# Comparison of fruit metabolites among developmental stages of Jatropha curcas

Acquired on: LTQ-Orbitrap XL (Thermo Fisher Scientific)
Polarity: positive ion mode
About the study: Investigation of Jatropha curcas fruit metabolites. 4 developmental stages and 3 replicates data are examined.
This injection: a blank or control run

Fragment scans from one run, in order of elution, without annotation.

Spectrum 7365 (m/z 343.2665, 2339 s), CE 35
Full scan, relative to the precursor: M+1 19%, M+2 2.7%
m/z 307.239/378 324.241/2046 325.221/10000 326.306/930.

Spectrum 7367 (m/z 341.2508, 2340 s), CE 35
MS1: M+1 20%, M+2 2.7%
m/z 121.057/324 135.110/373 247.185/641 305.144/362 323.189/10000 324.259/1176.

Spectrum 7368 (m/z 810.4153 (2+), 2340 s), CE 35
m/z 666.046/2245 679.842/4812 680.559/5381 722.801/2881 736.392/10000 737.130/9492 788.020/2512 802.015/2227 1164.577/3491 1165.501/1697.

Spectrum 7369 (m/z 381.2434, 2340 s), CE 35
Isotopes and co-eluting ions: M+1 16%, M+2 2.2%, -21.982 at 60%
m/z 312.009/1077 313.024/3684 363.223/10000.

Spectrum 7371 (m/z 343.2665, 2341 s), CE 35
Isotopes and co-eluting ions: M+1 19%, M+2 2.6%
m/z 307.340/414 324.265/1802 325.260/10000 326.291/714.

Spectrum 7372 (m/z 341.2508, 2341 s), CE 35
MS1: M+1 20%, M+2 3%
m/z 121.039/341 135.128/432 247.309/482 323.210/10000 324.255/1697.

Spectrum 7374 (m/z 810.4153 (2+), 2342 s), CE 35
m/z 666.021/1729 679.844/4624 680.467/4802 722.634/1727 736.401/9580 737.120/10000 788.080/2617 801.783/2769 1164.422/3135 1165.436/2162.

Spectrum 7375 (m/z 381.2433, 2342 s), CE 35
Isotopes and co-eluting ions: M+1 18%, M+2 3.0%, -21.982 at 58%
m/z 312.008/1136 313.044/3386 363.209/10000 371.445/301.

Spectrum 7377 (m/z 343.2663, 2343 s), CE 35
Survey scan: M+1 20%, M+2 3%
m/z 307.239/377 325.267/10000 326.351/707.

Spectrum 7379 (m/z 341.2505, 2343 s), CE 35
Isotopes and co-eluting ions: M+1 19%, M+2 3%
m/z 121.054/337 323.205/10000 324.257/1444.

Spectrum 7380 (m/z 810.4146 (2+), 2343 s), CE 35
m/z 666.073/1893 679.810/3977 680.510/4556 723.003/1531 736.416/10000 737.127/6821 788.401/2007 801.768/2185 1164.505/3105 1165.589/1782.

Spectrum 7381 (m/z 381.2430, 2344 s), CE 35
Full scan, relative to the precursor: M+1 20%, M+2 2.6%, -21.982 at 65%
m/z 312.158/1257 313.054/3152 362.225/460 363.229/10000.

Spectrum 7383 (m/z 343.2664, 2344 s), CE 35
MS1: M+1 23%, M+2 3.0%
m/z 307.253/457 324.246/1919 325.265/10000 326.278/632.

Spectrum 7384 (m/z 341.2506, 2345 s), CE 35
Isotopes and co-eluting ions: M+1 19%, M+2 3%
m/z 135.093/367 323.188/10000 324.278/1293.

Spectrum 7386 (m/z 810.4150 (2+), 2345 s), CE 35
m/z 679.810/5146 680.508/5405 722.577/1917 736.398/10000 737.038/8965 788.063/2598 801.982/2126 1164.438/3247 1165.551/2145 1221.433/1348.

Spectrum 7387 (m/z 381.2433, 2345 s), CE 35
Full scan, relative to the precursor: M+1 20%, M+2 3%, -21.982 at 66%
m/z 311.980/1201 312.967/3716 363.200/10000.

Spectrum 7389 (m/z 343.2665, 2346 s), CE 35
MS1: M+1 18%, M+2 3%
m/z 307.243/397 324.246/1765 325.252/10000 326.307/764.

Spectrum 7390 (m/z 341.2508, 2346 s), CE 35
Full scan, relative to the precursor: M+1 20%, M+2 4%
m/z 121.085/377 135.152/353 247.273/388 323.198/10000 324.255/1259.

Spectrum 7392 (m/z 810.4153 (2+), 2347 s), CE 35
m/z 666.092/1255 679.827/3086 680.642/3101 722.628/1042 736.551/10000 737.525/2195 787.805/997 801.784/1494 1164.449/1683 1165.470/1105.

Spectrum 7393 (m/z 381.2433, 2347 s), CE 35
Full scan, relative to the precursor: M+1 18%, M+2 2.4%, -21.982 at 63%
m/z 311.983/1198 312.965/3535 363.205/10000.

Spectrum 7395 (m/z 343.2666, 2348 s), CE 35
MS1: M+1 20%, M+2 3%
m/z 307.236/334 324.255/2091 325.215/10000 326.319/1058.

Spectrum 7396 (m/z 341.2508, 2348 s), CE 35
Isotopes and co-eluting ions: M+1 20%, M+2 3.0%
m/z 135.146/463 247.241/503 323.185/10000 324.251/1582.

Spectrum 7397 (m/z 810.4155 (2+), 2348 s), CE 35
m/z 666.118/1960 679.798/4121 680.519/4961 736.354/10000 737.121/8892 788.448/1948 801.716/1764 1065.472/1197 1164.495/2981 1165.550/1913.

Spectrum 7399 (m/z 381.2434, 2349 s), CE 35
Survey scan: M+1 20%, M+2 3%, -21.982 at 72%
m/z 311.970/1118 313.035/3606 363.239/10000.

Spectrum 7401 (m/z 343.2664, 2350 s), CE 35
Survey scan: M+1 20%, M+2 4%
m/z 307.212/562 325.257/10000 326.230/568.

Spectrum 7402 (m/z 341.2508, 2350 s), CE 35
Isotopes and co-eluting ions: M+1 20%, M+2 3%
m/z 121.115/313 247.213/515 323.250/10000 324.247/1338.

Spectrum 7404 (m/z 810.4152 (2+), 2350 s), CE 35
m/z 666.574/858 679.854/3174 680.656/2917 722.642/1130 736.605/10000 737.569/1710 788.102/1582 801.907/1285 1164.500/1775 1165.581/1035.

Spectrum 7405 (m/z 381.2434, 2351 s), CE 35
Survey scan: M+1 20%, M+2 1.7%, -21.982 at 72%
m/z 312.000/1292 313.007/4290 362.287/671 363.269/10000.

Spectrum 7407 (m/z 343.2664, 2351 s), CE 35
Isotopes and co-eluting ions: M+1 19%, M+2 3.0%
m/z 307.299/340 325.279/10000 326.299/461.

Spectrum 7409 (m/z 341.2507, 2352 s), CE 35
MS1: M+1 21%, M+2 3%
m/z 121.083/348 135.168/455 247.270/523 323.208/10000 324.267/1244.

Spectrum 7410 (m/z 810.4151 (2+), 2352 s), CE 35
m/z 666.139/1313 680.036/4722 680.994/972 722.609/1254 736.595/10000 737.593/1582 787.885/1085 801.796/1335 1164.462/1774 1165.481/1104.

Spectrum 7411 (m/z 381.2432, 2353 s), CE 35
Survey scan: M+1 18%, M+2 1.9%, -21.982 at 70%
m/z 312.044/1366 312.963/3489 363.186/10000.

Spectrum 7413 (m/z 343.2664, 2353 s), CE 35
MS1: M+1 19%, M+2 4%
m/z 307.283/455 325.276/10000 326.374/429.

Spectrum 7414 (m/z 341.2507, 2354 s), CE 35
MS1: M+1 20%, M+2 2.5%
m/z 121.125/335 135.102/370 247.290/378 323.207/10000 324.266/1198.

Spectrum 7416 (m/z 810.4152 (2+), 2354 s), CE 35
m/z 666.092/1871 680.083/8115 680.997/1715 736.356/10000 737.074/8428 788.037/2378 802.169/1338 1164.433/3110 1165.468/1954 1221.545/1283.

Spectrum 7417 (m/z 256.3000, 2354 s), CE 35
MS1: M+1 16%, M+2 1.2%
m/z 220.207/1645 238.238/10000 239.234/1874 247.268/1792.

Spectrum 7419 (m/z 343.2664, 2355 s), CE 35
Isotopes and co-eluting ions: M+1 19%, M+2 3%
m/z 307.120/546 325.289/10000 326.287/875.

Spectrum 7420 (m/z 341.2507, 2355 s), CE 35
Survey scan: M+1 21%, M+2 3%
m/z 121.131/341 135.180/360 247.285/408 323.228/10000 324.322/961.

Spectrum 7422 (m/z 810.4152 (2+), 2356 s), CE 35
m/z 666.175/2159 680.029/7974 681.073/1559 722.561/1958 736.363/10000 737.145/9863 788.104/2515 801.876/2340 1164.494/3137 1165.521/2010.

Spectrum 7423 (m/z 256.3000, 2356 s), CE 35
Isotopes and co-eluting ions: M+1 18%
m/z 85.115/5605 122.153/629 203.178/852 211.054/704 220.176/826 221.218/779 232.282/592 238.263/10000 239.173/1036 240.279/1569.

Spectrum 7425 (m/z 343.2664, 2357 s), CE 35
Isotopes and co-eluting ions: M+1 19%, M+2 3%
m/z 307.363/383 324.264/1974 325.234/10000 326.330/543.

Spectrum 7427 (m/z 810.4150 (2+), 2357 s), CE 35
m/z 666.089/2053 680.076/7910 722.718/2020 736.302/10000 736.903/7241 737.545/2825 787.787/1461 788.555/1808 1164.447/3162 1165.437/1860.

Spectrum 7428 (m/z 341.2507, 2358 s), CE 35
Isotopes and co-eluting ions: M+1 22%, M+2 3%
m/z 135.073/316 247.172/554 323.267/10000 324.225/1324.

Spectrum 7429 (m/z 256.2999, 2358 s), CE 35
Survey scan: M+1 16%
m/z 85.119/10000 88.010/1803 102.006/1580 113.126/690 144.183/813 188.204/763 199.108/1130 210.105/945 220.148/1056 235.207/1674.

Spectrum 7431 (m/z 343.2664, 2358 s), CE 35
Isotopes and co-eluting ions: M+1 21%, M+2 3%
m/z 307.146/480 325.255/10000 326.269/782.

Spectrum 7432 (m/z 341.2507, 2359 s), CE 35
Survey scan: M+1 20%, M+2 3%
m/z 121.119/364 135.124/412 247.248/425 323.180/10000 324.263/1360.

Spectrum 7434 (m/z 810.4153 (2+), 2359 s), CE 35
m/z 666.127/2092 679.868/4255 680.539/3945 722.649/2260 736.356/10000 737.036/9414 788.092/2369 801.709/2074 1164.457/2915 1165.496/1853.

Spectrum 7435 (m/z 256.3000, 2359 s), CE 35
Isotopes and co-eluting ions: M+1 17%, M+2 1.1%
m/z 102.001/1219 142.098/1227 203.005/656 214.188/818 214.967/616 228.156/740 235.737/2554 238.088/10000 239.095/1796 244.186/978.

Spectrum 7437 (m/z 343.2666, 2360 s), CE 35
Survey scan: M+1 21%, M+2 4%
m/z 307.242/400 324.242/1609 325.230/10000 326.238/795.

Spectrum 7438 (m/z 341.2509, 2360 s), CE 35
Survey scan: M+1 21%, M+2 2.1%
m/z 121.081/313 135.112/385 247.265/475 323.219/10000 324.292/1107.

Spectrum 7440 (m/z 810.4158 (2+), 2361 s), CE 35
m/z 666.095/1152 679.821/2720 680.504/2854 736.612/10000 737.589/1666 788.603/1047 802.071/1525 1065.421/883 1164.518/1854 1165.531/930.

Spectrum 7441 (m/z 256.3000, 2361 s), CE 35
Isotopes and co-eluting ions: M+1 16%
m/z 97.115/781 130.028/1453 137.079/760 196.152/977 200.227/929 211.256/1085 220.265/2104 238.288/10000 239.296/922 240.140/1103.

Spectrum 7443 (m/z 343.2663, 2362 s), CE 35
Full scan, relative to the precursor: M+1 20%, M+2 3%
m/z 307.203/453 325.215/10000 326.285/779.

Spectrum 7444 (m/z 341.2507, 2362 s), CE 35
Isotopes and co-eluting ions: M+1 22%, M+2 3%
m/z 121.070/355 247.309/362 323.184/10000 324.245/1396.

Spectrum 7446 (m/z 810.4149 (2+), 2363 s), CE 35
m/z 666.540/883 680.052/4678 681.005/1010 722.682/1384 736.577/10000 737.544/1598 801.725/1235 1164.486/1954 1165.522/1174 1221.470/805.

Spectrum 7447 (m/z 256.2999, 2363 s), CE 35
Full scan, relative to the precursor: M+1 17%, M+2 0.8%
m/z 85.071/4712 238.321/10000.

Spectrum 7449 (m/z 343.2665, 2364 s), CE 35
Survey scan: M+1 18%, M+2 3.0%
m/z 307.258/465 325.265/10000 326.268/628.

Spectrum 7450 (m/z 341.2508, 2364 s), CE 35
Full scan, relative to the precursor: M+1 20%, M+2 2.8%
m/z 121.104/363 135.065/421 247.237/480 323.228/10000 324.247/1479.

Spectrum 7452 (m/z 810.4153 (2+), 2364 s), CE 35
m/z 666.058/1426 680.060/5244 681.047/1124 736.583/10000 737.551/1973 787.749/942 801.774/1505 1065.426/920 1164.507/1898 1165.521/1227.

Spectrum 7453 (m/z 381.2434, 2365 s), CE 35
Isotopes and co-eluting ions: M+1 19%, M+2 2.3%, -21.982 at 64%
m/z 311.934/1095 313.033/3254 363.185/10000.
